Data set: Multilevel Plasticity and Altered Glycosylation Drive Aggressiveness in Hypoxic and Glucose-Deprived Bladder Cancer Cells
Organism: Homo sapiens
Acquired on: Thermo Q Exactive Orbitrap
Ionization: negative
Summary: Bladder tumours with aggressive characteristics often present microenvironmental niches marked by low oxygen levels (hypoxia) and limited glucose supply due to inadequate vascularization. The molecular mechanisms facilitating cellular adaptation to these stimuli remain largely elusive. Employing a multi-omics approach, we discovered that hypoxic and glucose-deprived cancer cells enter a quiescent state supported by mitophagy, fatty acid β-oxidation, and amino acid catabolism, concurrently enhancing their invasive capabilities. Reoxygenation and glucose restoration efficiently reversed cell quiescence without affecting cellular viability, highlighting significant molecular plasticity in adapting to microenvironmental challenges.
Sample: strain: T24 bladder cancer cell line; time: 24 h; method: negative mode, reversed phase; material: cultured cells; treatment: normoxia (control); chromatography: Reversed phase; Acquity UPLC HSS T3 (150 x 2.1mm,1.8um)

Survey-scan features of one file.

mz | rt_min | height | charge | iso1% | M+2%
173.8852 | 1.20 | 7.2e4 | - | - | -
289.7966 | 1.20 | 7.1e4 | - | - | -
283.8357 | 1.20 | 6.4e4 | - | - | -
206.8606 | 1.20 | 5.7e4 | - | - | -
241.8926 | 1.22 | 4.2e5 | - | - | -
170.9459 | 1.22 | 2.5e5 | - | - | -
145.8803 | 1.22 | 1.6e5 | - | - | -
171.8708 | 1.22 | 1.6e5 | - | - | -
232.9152 | 1.22 | 1.4e5 | - | - | -
314.7367 | 1.22 | 1.3e5 | - | - | -
248.8880 | 1.22 | 1.3e5 | - | - | -
312.7396 | 1.22 | 1.1e5 | - | - | -
217.9023 | 1.22 | 1.0e5 | - | - | -
163.9408 | 1.22 | 1.0e5 | - | - | -
125.8834 | 1.22 | 1.0e5 | - | - | -
75.0076 | 1.22 | 9.7e4 | - | - | -
151.8964 | 1.22 | 9.6e4 | - | - | -
123.8771 | 1.22 | 8.9e4 | - | - | -
308.7705 | 1.22 | 8.3e4 | - | - | -
142.8753 | 1.22 | 8.0e4 | - | - | -
183.8867 | 1.22 | 7.7e4 | - | - | -
184.8701 | 1.22 | 7.4e4 | - | - | -
247.8588 | 1.22 | 7.1e4 | - | - | -
256.8509 | 1.22 | 6.8e4 | - | - | -
137.9095 | 1.22 | 6.2e4 | - | - | -
184.9343 | 1.22 | 5.7e4 | - | - | -
196.8944 | 1.24 | 5.7e5 | - | - | -
265.8519 | 1.24 | 5.1e5 | - | - | -
221.8428 | 1.24 | 4.9e5 | - | - | -
199.8994 | 1.24 | 4.8e5 | - | - | -
184.9437 | 1.24 | 4.0e5 | - | - | -
124.8904 | 1.24 | 3.5e5 | - | - | -
267.8490 | 1.24 | 3.4e5 | - | - | -
225.8976 | 1.24 | 3.4e5 | - | - | -
169.8737 | 1.24 | 1.8e5 | - | - | -
233.8606 | 1.24 | 1.5e5 | - | - | -
196.9438 | 1.24 | 1.4e5 | - | - | -
150.9463 | 1.24 | 1.2e5 | - | - | -
298.8363 | 1.24 | 1.1e5 | - | - | -
218.8958 | 1.24 | 1.1e5 | - | - | -
309.8807 | 1.24 | 1.0e5 | - | - | -
281.8558 | 1.24 | 1.0e5 | - | - | -
227.8949 | 1.24 | 1.0e5 | - | - | -
195.9070 | 1.24 | 9.5e4 | - | - | -
181.8998 | 1.24 | 9.4e4 | - | - | -
87.9243 | 1.24 | 9.4e4 | - | - | -
300.8297 | 1.24 | 9.2e4 | - | - | -
226.9186 | 1.24 | 7.2e4 | - | - | -
242.9015 | 1.24 | 6.5e4 | - | - | -
496.9462 | 1.26 | 2.2e5 | - | - | -
524.9411 | 1.26 | 1.7e5 | - | - | -
267.9452 | 1.28 | 6.6e5 | - | - | -
426.0245 | 1.28 | 4.1e5 | - | - | -
191.0197 | 1.28 | 2.0e5 | - | - | -
421.0074 | 1.28 | 1.9e5 | - | - | -
514.9117 | 1.28 | 1.4e5 | - | - | -
631.9409 | 1.28 | 1.3e5 | - | - | -
113.0236 | 1.28 | 1.3e5 | - | - | -
161.8564 | 1.28 | 1.2e5 | - | - | -
174.0018 | 1.30 | 7.1e5 | - | - | -
579.0293 | 1.30 | 6.1e5 | 1 | 23 | -
148.9796 | 1.30 | 6.0e5 | - | - | -
233.9474 | 1.30 | 6.0e5 | - | - | -
89.0004 | 1.30 | 5.2e5 | - | - | -
241.9167 | 1.30 | 4.4e5 | - | - | -
217.8836 | 1.30 | 4.0e5 | - | - | -
239.9133 | 1.30 | 3.5e5 | - | - | -
169.8991 | 1.30 | 3.3e5 | - | - | -
254.9771 | 1.30 | 3.1e5 | - | - | -
409.9599 | 1.30 | 3.0e5 | - | - | -
176.9248 | 1.30 | 2.9e5 | - | - | -
273.9016 | 1.30 | 2.8e5 | - | - | -
408.9518 | 1.30 | 2.8e5 | - | - | -
218.8914 | 1.30 | 2.6e5 | - | - | -
240.9211 | 1.30 | 2.0e5 | - | - | -
144.9588 | 1.30 | 2.0e5 | - | - | -
192.9898 | 1.30 | 1.9e5 | - | - | -
171.8961 | 1.30 | 1.8e5 | - | - | -
110.0239 | 1.30 | 1.7e5 | - | - | -
260.9259 | 1.30 | 1.7e5 | - | - | -
137.0349 | 1.30 | 1.6e5 | - | - | -
276.8982 | 1.30 | 1.6e5 | - | - | -
205.9520 | 1.30 | 1.5e5 | - | - | -
440.0237 | 1.30 | 1.4e5 | - | - | -
224.9275 | 1.30 | 1.3e5 | - | - | -
380.9889 | 1.30 | 1.2e5 | - | - | -
194.9645 | 1.30 | 1.2e5 | - | - | -
604.0723 | 1.30 | 1.1e5 | - | - | -
208.9537 | 1.33 | 4.8e5 | - | - | -
223.9184 | 1.33 | 3.4e5 | - | - | -
198.9247 | 1.33 | 2.5e5 | - | - | -
149.0031 | 1.33 | 2.3e5 | - | - | -
166.9693 | 1.33 | 1.9e5 | - | - | -
234.9565 | 1.33 | 1.6e5 | - | - | -
226.9814 | 1.33 | 1.5e5 | - | - | -
203.0187 | 1.33 | 1.5e5 | - | - | -
203.0049 | 1.33 | 1.3e5 | - | - | -
225.9157 | 1.33 | 1.2e5 | - | - | -
233.9581 | 1.33 | 9.7e4 | - | - | -
270.9552 | 1.33 | 8.3e4 | - | - | -
